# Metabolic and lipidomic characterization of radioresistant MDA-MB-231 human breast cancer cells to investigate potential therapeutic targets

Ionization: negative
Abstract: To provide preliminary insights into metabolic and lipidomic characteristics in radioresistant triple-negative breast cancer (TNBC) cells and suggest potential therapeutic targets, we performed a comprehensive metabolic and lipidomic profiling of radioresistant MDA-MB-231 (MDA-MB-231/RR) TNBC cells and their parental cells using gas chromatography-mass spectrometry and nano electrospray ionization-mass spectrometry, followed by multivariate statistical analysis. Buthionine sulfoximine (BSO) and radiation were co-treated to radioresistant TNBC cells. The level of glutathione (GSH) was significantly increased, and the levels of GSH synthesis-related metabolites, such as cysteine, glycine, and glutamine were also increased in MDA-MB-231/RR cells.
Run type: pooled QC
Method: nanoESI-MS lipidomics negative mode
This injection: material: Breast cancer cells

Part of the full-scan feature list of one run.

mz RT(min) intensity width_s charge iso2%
584.6 0.02 1.1e4 1 - -
536.3 0.02 9.4e3 5 - -
759.6 0.03 7.5e3 1 - -
788.1 0.03 9.9e3 3 - -
561.1 0.04 8.6e3 3 - -
534.8 0.04 8.9e3 4 - -
563.7 0.05 9.4e3 1 - -
564.2 0.05 1.1e4 3 - -
885.6 0.05 8.3e3 4 - -
565.0 0.06 1.3e4 1 - -
562.5 0.06 1.1e4 2 - -
584.2 0.06 9.3e3 7 - -
788.4 0.06 9.9e3 5 - -
536.7 0.07 9.2e3 1 - -
562.2 0.07 1.0e4 4 - -
787.7 0.07 1.0e4 18 - -
760.2 0.07 9.1e3 4 - -
562.4 0.08 1.4e4 2 - -
586.0 0.08 7.9e3 7 - -
594.2 0.09 1.2e4 6 - -
787.1 0.09 7.7e3 4 - -
585.8 0.10 8.3e3 3 - -
584.5 0.10 1.4e4 2 - -
565.2 0.10 1.3e4 2 - -
564.5 0.11 1.3e4 3 1 -
585.1 0.11 1.5e4 5 - -
885.6 0.11 7.5e3 3 - -
561.8 0.11 9.0e3 7 - -
566.3 0.11 8.3e3 5 - -
537.0 0.11 1.4e4 4 - -
786.0 0.12 1.4e4 14 - -
537.0 0.12 1.5e4 7 - -
583.1 0.12 7.7e3 7 - -
565.9 0.12 7.6e3 1 - -
562.0 0.13 8.3e3 5 - -
561.9 0.13 8.1e3 3 - -
785.5 0.13 9.4e3 3 - -
564.2 0.13 1.3e4 9 - -
566.1 0.13 9.4e3 4 1 -
565.0 0.13 1.4e4 4 - -
564.5 0.13 1.1e4 3 - -
558.9 0.13 7.9e3 12 - -
537.2 0.13 1.5e4 4 1 -
585.8 0.13 8.5e3 7 - -
788.5 0.14 1.0e4 5 - -
565.3 0.15 1.2e4 1 - -
562.4 0.15 9.5e3 1 - -
785.6 0.15 1.1e4 2 - -
594.5 0.15 8.8e3 1 - -
563.8 0.16 1.1e4 2 - -
536.5 0.16 8.2e3 3 - -
534.7 0.16 8.5e3 3 - -
536.7 0.17 1.1e4 1 - -
594.4 0.17 8.6e3 1 - -
747.6 0.17 7.7e3 12 - -
885.6 0.17 1.1e4 7 - -
561.2 0.17 8.2e3 2 - -
563.0 0.18 2.0e4 8 - -
535.1 0.18 1.2e4 8 - -
584.7 0.18 1.5e4 6 - -
584.2 0.18 1.0e4 4 - -
788.2 0.19 1.2e4 16 - -
566.2 0.19 9.0e3 5 - -
594.1 0.19 1.0e4 1 - -
759.9 0.19 7.7e3 3 - -
788.3 0.19 1.1e4 6 - -
562.1 0.20 9.1e3 12 - -
562.4 0.20 8.0e3 2 - -
564.9 0.21 1.3e4 16 - -
610.4 0.21 7.3e3 3 - -
586.3 0.21 7.7e3 4 - -
786.2 0.21 1.3e4 15 1 -
885.6 0.21 8.7e3 3 - -
535.1 0.22 1.1e4 5 - -
587.1 0.22 9.5e3 9 - -
610.9 0.22 8.4e3 10 - -
561.8 0.22 7.8e3 4 - -
584.6 0.22 1.4e4 3 - -
785.3 0.22 8.1e3 4 - -
586.3 0.22 8.2e3 8 - -
584.0 0.22 8.0e3 6 - -
594.2 0.23 1.2e4 4 - -
608.9 0.23 7.7e3 13 - -
585.0 0.23 1.6e4 5 - -
564.3 0.23 1.4e4 5 - -
760.0 0.23 9.3e3 5 - -
536.2 0.23 8.2e3 4 - -
560.8 0.24 8.6e3 4 - -
536.6 0.25 1.3e4 7 - -
788.0 0.25 8.9e3 4 - -
561.1 0.25 9.3e3 9 - -
565.9 0.25 8.1e3 3 - -
562.2 0.25 8.1e3 1 - -
788.0 0.25 1.0e4 5 - -
594.2 0.26 1.0e4 3 - -
563.9 0.26 1.3e4 6 - -
586.7 0.26 9.3e3 11 - -
565.3 0.26 1.3e4 5 - -
566.0 0.27 8.9e3 13 - -
559.0 0.27 8.1e3 6 - -
535.0 0.27 1.4e4 16 - -
562.1 0.27 1.3e4 18 - -
563.3 0.27 1.8e4 2 - -
537.0 0.27 1.5e4 13 - -
609.0 0.28 7.5e3 4 - -
608.5 0.28 7.9e3 14 - -
563.1 0.28 2.2e4 9 1 -
566.3 0.28 8.5e3 2 - -
585.8 0.29 8.5e3 5 - -
789.0 0.29 8.8e3 3 - -
747.7 0.29 8.3e3 2 - -
561.8 0.29 7.7e3 2 - -
587.1 0.29 7.4e3 1 - -
585.0 0.30 1.6e4 6 - -
537.3 0.30 1.3e4 1 - -
786.1 0.30 1.4e4 7 - -
760.1 0.30 9.1e3 18 - -
563.1 0.31 2.0e4 6 - -
760.9 0.31 7.7e3 9 - -
564.2 0.31 1.4e4 12 - -
761.2 0.31 7.9e3 10 - -
594.1 0.31 1.2e4 2 - -
584.8 0.31 1.5e4 13 1 -
885.6 0.32 9.7e3 5 - -
786.2 0.32 1.5e4 10 - -
807.5 0.32 8.0e3 4 - -
818.4 0.33 7.7e3 4 1 -
587.2 0.33 8.6e3 1 - -
609.2 0.33 7.6e3 3 - -
885.6 0.34 1.0e4 3 1 -
535.9 0.34 8.9e3 13 - -
537.1 0.34 1.6e4 8 - -
594.2 0.34 1.2e4 11 - -
561.8 0.34 1.1e4 9 - -
559.2 0.34 8.0e3 3 - -
788.3 0.35 1.2e4 13 - -
587.0 0.35 9.5e3 6 - -
566.1 0.35 9.0e3 8 - -
562.5 0.35 1.2e4 6 - -
558.8 0.35 8.5e3 8 - -
608.5 0.35 7.8e3 9 - -
594.5 0.35 7.6e3 1 - -
561.2 0.36 1.0e4 7 - -
788.8 0.37 9.9e3 1 - -
593.9 0.37 7.7e3 2 - -
616.0 0.37 7.6e3 6 - -
586.1 0.38 8.7e3 15 - -
887.6 0.38 7.4e3 6 - -
564.4 0.38 1.4e4 8 - -
583.0 0.38 7.3e3 18 - -
885.6 0.39 1.0e4 6 - -
760.5 0.39 9.1e3 2 - -
535.3 0.39 9.6e3 4 - -
536.3 0.39 9.1e3 4 - -
565.1 0.40 1.3e4 6 - -
593.9 0.40 8.0e3 1 - -
559.1 0.40 9.1e3 4 - -
610.1 0.40 8.1e3 15 - -
747.6 0.40 7.6e3 6 - -
616.0 0.40 7.5e3 6 - -
560.8 0.40 7.3e3 4 - -
584.0 0.40 7.6e3 3 - -
788.5 0.41 1.3e4 5 - -
887.6 0.41 8.5e3 4 - -
807.6 0.41 7.4e3 7 - -
611.0 0.41 8.0e3 9 - -
562.5 0.42 1.4e4 3 - -
563.2 0.42 1.8e4 1 - -
760.2 0.42 9.8e3 9 - -
785.5 0.42 1.2e4 9 - -
564.0 0.43 1.3e4 9 - -
535.3 0.43 1.2e4 1 - -
760.6 0.43 1.1e4 4 - -
807.8 0.43 7.6e3 16 - -
565.3 0.43 1.1e4 1 - -
785.7 0.43 1.4e4 4 - -
616.0 0.43 7.6e3 6 - -
563.7 0.44 9.5e3 1 - -
584.7 0.44 1.6e4 6 - -
561.5 0.44 7.5e3 2 - -
563.0 0.45 2.0e4 9 - -
565.1 0.45 1.3e4 4 - -
536.6 0.45 9.7e3 3 - -
562.7 0.45 1.5e4 1 - -
760.4 0.45 1.1e4 3 - -
787.7 0.45 8.7e3 3 - -
584.0 0.45 7.8e3 3 - -
887.6 0.45 7.4e3 4 - -
535.0 0.46 1.1e4 13 - -
787.5 0.46 9.5e3 11 - -
608.9 0.46 9.4e3 4 - -
564.6 0.46 9.2e3 1 - -
885.7 0.46 1.0e4 1 - -
561.0 0.46 8.0e3 5 - -
747.6 0.46 7.5e3 7 - -
563.4 0.47 1.7e4 1 - -
807.5 0.47 7.9e3 8 1 -
565.3 0.47 1.1e4 2 - -
586.8 0.47 1.0e4 12 - -
585.6 0.47 9.5e3 9 - -
